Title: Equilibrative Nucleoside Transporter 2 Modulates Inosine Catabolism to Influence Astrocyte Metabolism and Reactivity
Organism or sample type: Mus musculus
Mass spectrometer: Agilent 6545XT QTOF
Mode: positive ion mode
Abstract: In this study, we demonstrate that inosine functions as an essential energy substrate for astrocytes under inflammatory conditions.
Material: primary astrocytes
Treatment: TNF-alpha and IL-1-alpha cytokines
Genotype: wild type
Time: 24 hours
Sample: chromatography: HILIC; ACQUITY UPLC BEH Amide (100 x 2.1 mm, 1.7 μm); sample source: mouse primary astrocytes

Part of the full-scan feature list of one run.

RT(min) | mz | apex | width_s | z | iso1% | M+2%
11.64 | 183.101 | 3.2e2 | 11 | - | - | -
11.64 | 141.090 | 2.8e2 | 2 | - | - | -
11.65 | 195.138 | 3.0e2 | 10 | - | - | -
11.65 | 281.048 | 2.5e2 | 3 | - | - | -
11.66 | 111.044 | 2.3e2 | 5 | - | - | -
11.67 | 125.071 | 3.7e2 | 38 | - | - | -
11.69 | 139.050 | 6.8e2 | 29 | - | - | -
11.69 | 119.087 | 3.3e2 | 13 | - | - | -
11.70 | 152.070 | 3.1e2 | 8 | - | - | -
11.72 | 680.478 | 5.0e2 | 18 | - | - | -
11.73 | 663.451 | 4.1e2 | 22 | - | - | -
11.73 | 70.065 | 2.6e2 | 3 | - | - | -
11.74 | 100.076 | 3.2e2 | 8 | - | - | -
11.77 | 198.197 | 2.9e2 | 6 | - | - | -
11.78 | 111.044 | 2.9e2 | 8 | - | - | -
11.79 | 112.076 | 2.3e2 | 8 | - | - | -
11.79 | 85.065 | 3.3e2 | 3 | - | - | -
11.81 | 304.898 | 7.3e2 | 95 | - | - | -
11.81 | 153.138 | 4.8e2 | 8 | - | - | -
11.81 | 137.097 | 3.9e2 | 17 | - | - | -
11.81 | 123.116 | 3.6e2 | 14 | - | - | -
11.82 | 195.138 | 3.1e2 | 6 | - | - | -
11.83 | 157.169 | 3.9e2 | 16 | - | - | -
11.83 | 128.070 | 3.0e2 | 9 | - | - | -
11.84 | 237.195 | 3.1e2 | 10 | - | - | -
11.84 | 124.076 | 4.9e2 | 8 | - | - | -
11.86 | 212.094 | 3.2e2 | 4 | - | - | -
11.88 | 619.180 | 4.5e2 | 85 | - | - | -
11.88 | 183.101 | 4.1e2 | 7 | - | - | -
11.89 | 429.239 | 2.5e2 | 6 | - | - | -
11.94 | 759.219 | 4.0e2 | 16 | - | - | -
11.95 | 758.218 | 4.7e2 | 26 | - | - | -
11.95 | 83.050 | 3.1e2 | 3 | - | - | -
11.95 | 142.122 | 2.5e2 | 4 | - | - | -
11.97 | 111.080 | 5.9e2 | 4 | - | - | -
11.98 | 155.107 | 2.6e2 | 4 | - | - | -
11.99 | 112.095 | 3.5e2 | 8 | - | - | -
11.99 | 152.070 | 3.2e2 | 6 | - | - | -
12.01 | 359.122 | 2.7e2 | 9 | - | - | -
12.03 | 250.986 | 5.5e2 | 110 | - | - | -
12.03 | 132.076 | 2.5e2 | 4 | - | - | -
12.04 | 124.076 | 4.2e2 | 4 | - | - | -
12.04 | 203.222 | 3.6e2 | 13 | - | - | -
12.04 | 96.080 | 3.9e2 | 12 | - | - | -
12.04 | 85.065 | 3.0e2 | 7 | - | - | -
12.06 | 123.117 | 3.4e2 | 3 | - | - | -
12.06 | 152.070 | 2.8e2 | 7 | - | - | -
12.07 | 195.138 | 3.6e2 | 13 | - | - | -
12.07 | 112.075 | 2.7e2 | 8 | - | - | -
12.08 | 125.096 | 3.1e2 | 6 | - | - | -
12.09 | 132.076 | 2.4e2 | 2 | - | - | -
12.09 | 124.079 | 3.7e2 | 5 | - | - | -
12.10 | 157.086 | 2.8e2 | 4 | - | - | -
12.12 | 122.096 | 4.2e2 | 4 | - | - | -
12.13 | 157.169 | 3.0e2 | 5 | - | - | -
12.13 | 100.076 | 2.9e2 | 6 | - | - | -
12.14 | 111.044 | 3.9e2 | 2 | - | - | -
12.15 | 124.076 | 4.0e2 | 5 | - | - | -
12.17 | 83.050 | 3.5e2 | 3 | - | - | -
12.18 | 253.226 | 2.8e2 | 3 | - | - | -
12.19 | 110.096 | 3.2e2 | 14 | - | - | -
12.21 | 139.094 | 3.1e2 | 4 | - | - | -
12.22 | 119.086 | 4.0e2 | 39 | - | - | -
12.22 | 142.122 | 3.4e2 | 14 | - | - | -
12.22 | 429.238 | 3.0e2 | 3 | - | - | -
12.23 | 203.222 | 3.7e2 | 14 | - | - | -
12.24 | 157.086 | 3.1e2 | 5 | - | - | -
12.26 | 132.076 | 3.4e2 | 9 | - | - | -
12.28 | 153.138 | 4.2e2 | 40 | - | - | -
12.28 | 122.096 | 4.0e2 | 2 | - | - | -
12.29 | 112.095 | 3.0e2 | 8 | - | - | -
12.30 | 222.112 | 3.9e2 | 10 | - | - | -
12.30 | 83.050 | 3.9e2 | 3 | - | - | -
12.33 | 109.064 | 6.4e2 | 41 | - | - | -
12.35 | 288.288 | 3.1e2 | 4 | - | - | -
12.36 | 123.054 | 3.3e2 | 5 | - | - | -
12.36 | 265.002 | 2.8e2 | 4 | - | - | -
12.37 | 429.239 | 2.4e2 | 3 | - | - | -
12.39 | 79.054 | 4.0e2 | 50 | - | - | -
12.39 | 125.096 | 3.8e2 | 3 | - | - | -
12.39 | 165.090 | 3.1e2 | 4 | - | - | -
12.41 | 85.065 | 3.4e2 | 24 | - | - | -
12.41 | 113.045 | 2.6e2 | 5 | - | - | -
12.42 | 288.288 | 3.2e2 | 5 | - | - | -
12.43 | 124.085 | 4.2e2 | 22 | - | - | -
12.43 | 155.107 | 3.7e2 | 16 | - | - | -
12.43 | 329.156 | 3.3e2 | 20 | - | - | -
12.45 | 157.169 | 3.3e2 | 6 | - | - | -
12.46 | 195.138 | 5.5e2 | 101 | - | - | -
12.47 | 202.105 | 5.0e2 | 94 | - | - | -
12.49 | 55.054 | 3.9e2 | 11 | - | - | -
12.49 | 329.157 | 3.6e2 | 7 | - | - | -
12.49 | 128.070 | 2.6e2 | 6 | - | - | -
12.51 | 96.081 | 3.2e2 | 4 | - | - | -
12.52 | 109.064 | 5.3e2 | 25 | - | - | -
12.53 | 156.138 | 8.6e2 | 87 | - | - | -
12.53 | 95.086 | 8.6e2 | 117 | - | - | -
12.53 | 139.075 | 6.9e2 | 37 | - | - | -
12.54 | 124.076 | 4.5e2 | 8 | - | - | -
12.55 | 251.982 | 6.2e2 | 87 | - | - | -
12.55 | 132.076 | 3.9e2 | 17 | - | - | -
12.56 | 113.060 | 7.0e2 | 131 | - | - | -
12.56 | 122.096 | 5.1e2 | 42 | - | - | -
12.56 | 265.002 | 4.2e2 | 35 | - | - | -
12.56 | 320.873 | 3.9e2 | 14 | - | - | -
12.56 | 74.096 | 2.7e2 | 6 | - | - | -
12.57 | 127.074 | 5.1e2 | 100 | - | - | -
12.57 | 125.096 | 3.6e2 | 7 | - | - | -
12.58 | 159.168 | 4.0e2 | 14 | - | - | -
12.61 | 119.086 | 4.6e2 | 59 | - | - | -
12.61 | 393.286 | 4.4e2 | 107 | - | - | -
12.63 | 99.044 | 7.2e2 | 108 | - | - | -
12.63 | 169.133 | 2.8e2 | 5 | - | - | -
12.64 | 121.101 | 6.5e2 | 52 | - | - | -
12.65 | 181.123 | 4.1e2 | 69 | - | - | -
12.65 | 449.358 | 3.5e2 | 61 | - | - | -
12.65 | 211.133 | 3.0e2 | 20 | - | - | -
12.65 | 250.891 | 3.0e2 | 9 | - | - | -
12.66 | 123.116 | 4.6e2 | 61 | - | - | -
12.66 | 107.086 | 4.6e2 | 105 | - | - | -
12.67 | 165.090 | 3.2e2 | 6 | - | - | -
12.68 | 169.085 | 6.5e2 | 118 | - | - | -
12.68 | 124.076 | 4.8e2 | 4 | - | - | -
12.68 | 437.302 | 3.0e2 | 8 | - | - | -
12.69 | 237.195 | 5.1e2 | 184 | - | - | -
12.69 | 429.239 | 3.1e2 | 15 | - | - | -
12.70 | 125.096 | 3.6e2 | 4 | - | - | -
12.71 | 153.091 | 5.1e2 | 155 | - | - | -
12.72 | 83.050 | 4.3e2 | 25 | - | - | -
12.72 | 213.992 | 2.9e2 | 6 | - | - | -
12.73 | 152.070 | 3.5e2 | 9 | - | - | -
12.73 | 79.054 | 3.0e2 | 3 | - | - | -
12.75 | 141.091 | 4.3e2 | 79 | - | - | -
12.75 | 128.070 | 2.5e2 | 2 | - | - | -
12.76 | 391.283 | 4.5e2 | 123 | - | - | -
12.76 | 157.086 | 3.8e2 | 27 | - | - | -
12.76 | 74.096 | 3.8e2 | 6 | - | - | -
12.77 | 222.112 | 2.8e2 | 8 | - | - | -
12.78 | 55.054 | 3.3e2 | 28 | - | - | -
12.78 | 241.002 | 7.8e2 | 72 | - | - | -
12.78 | 85.065 | 4.0e2 | 43 | - | - | -
12.78 | 179.106 | 2.7e2 | 11 | - | - | -
12.79 | 153.138 | 4.3e2 | 12 | - | - | -
12.79 | 345.129 | 3.6e2 | 41 | - | - | -
12.79 | 169.133 | 3.2e2 | 4 | - | - | -
12.80 | 253.227 | 4.1e2 | 69 | - | - | -
12.82 | 115.076 | 8.3e2 | 98 | - | - | -
12.82 | 109.101 | 6.2e2 | 164 | - | - | -
12.83 | 101.060 | 7.7e2 | 87 | - | - | -
12.83 | 463.316 | 3.3e2 | 34 | - | - | -
12.83 | 239.127 | 2.7e2 | 5 | - | - | -
12.84 | 157.086 | 2.5e2 | 5 | - | - | -
12.85 | 250.891 | 3.2e2 | 3 | - | - | -
12.85 | 195.123 | 3.1e2 | 4 | - | - | -
12.85 | 253.141 | 2.6e2 | 4 | - | - | -
12.86 | 155.070 | 4.1e2 | 86 | - | - | -
12.87 | 111.044 | 3.5e2 | 14 | - | - | -
12.88 | 196.169 | 1.2e3 | 102 | - | - | -
12.88 | 136.062 | 5.7e2 | 47 | - | - | -
12.90 | 127.074 | 5.5e2 | 83 | - | - | -
12.91 | 142.122 | 4.7e2 | 69 | - | - | -
12.93 | 82.914 | 3.5e2 | 12 | - | - | -
12.94 | 266.864 | 3.2e2 | 7 | - | - | -
12.95 | 83.050 | 4.2e2 | 10 | - | - | -
12.96 | 429.239 | 2.7e2 | 5 | - | - | -
12.97 | 94.064 | 3.0e2 | 4 | - | - | -
12.97 | 465.332 | 2.9e2 | 6 | - | - | -
12.97 | 213.992 | 2.8e2 | 5 | - | - | -
12.98 | 128.070 | 3.1e2 | 3 | - | - | -
12.98 | 105.954 | 4.6e2 | 150 | - | - | -
12.99 | 109.064 | 4.6e2 | 3 | - | - | -
12.99 | 135.081 | 2.9e2 | 9 | - | - | -
13.00 | 74.096 | 4.0e2 | 12 | - | - | -
13.00 | 130.141 | 3.3e2 | 2 | - | - | -
13.01 | 125.071 | 5.1e2 | 96 | - | - | -
13.01 | 345.129 | 3.3e2 | 9 | - | - | -
13.02 | 137.096 | 5.4e2 | 70 | - | - | -
13.05 | 211.133 | 3.4e2 | 13 | - | - | -
13.05 | 110.097 | 3.2e2 | 6 | - | - | -
13.07 | 139.094 | 3.7e2 | 56 | - | - | -
13.08 | 250.986 | 3.2e2 | 11 | - | - | -
13.09 | 83.050 | 4.6e2 | 8 | - | - | -
13.12 | 100.082 | 2.8e2 | 7 | - | - | -
13.13 | 157.086 | 3.8e2 | 42 | - | - | -
13.13 | 118.122 | 2.8e2 | 9 | - | - | -
13.13 | 125.096 | 2.6e2 | 3 | - | - | -
13.13 | 55.054 | 3.6e2 | 7 | - | - | -
13.13 | 153.138 | 3.5e2 | 14 | - | - | -
13.14 | 117.110 | 6.9e2 | 71 | - | - | -
13.14 | 96.080 | 2.8e2 | 8 | - | - | -
13.15 | 167.107 | 8.8e2 | 125 | - | - | -
13.16 | 429.239 | 3.0e2 | 10 | - | - | -
13.17 | 288.288 | 3.9e2 | 10 | - | - | -
13.17 | 413.265 | 3.1e2 | 4 | - | - | -
13.19 | 304.898 | 3.4e2 | 4 | - | - | -
13.21 | 155.107 | 3.0e2 | 11 | - | - | -
13.23 | 169.133 | 2.8e2 | 4 | - | - | -
13.23 | 153.138 | 3.8e2 | 14 | - | - | -
13.23 | 184.179 | 2.9e2 | 3 | - | - | -
13.24 | 202.105 | 3.4e2 | 20 | - | - | -
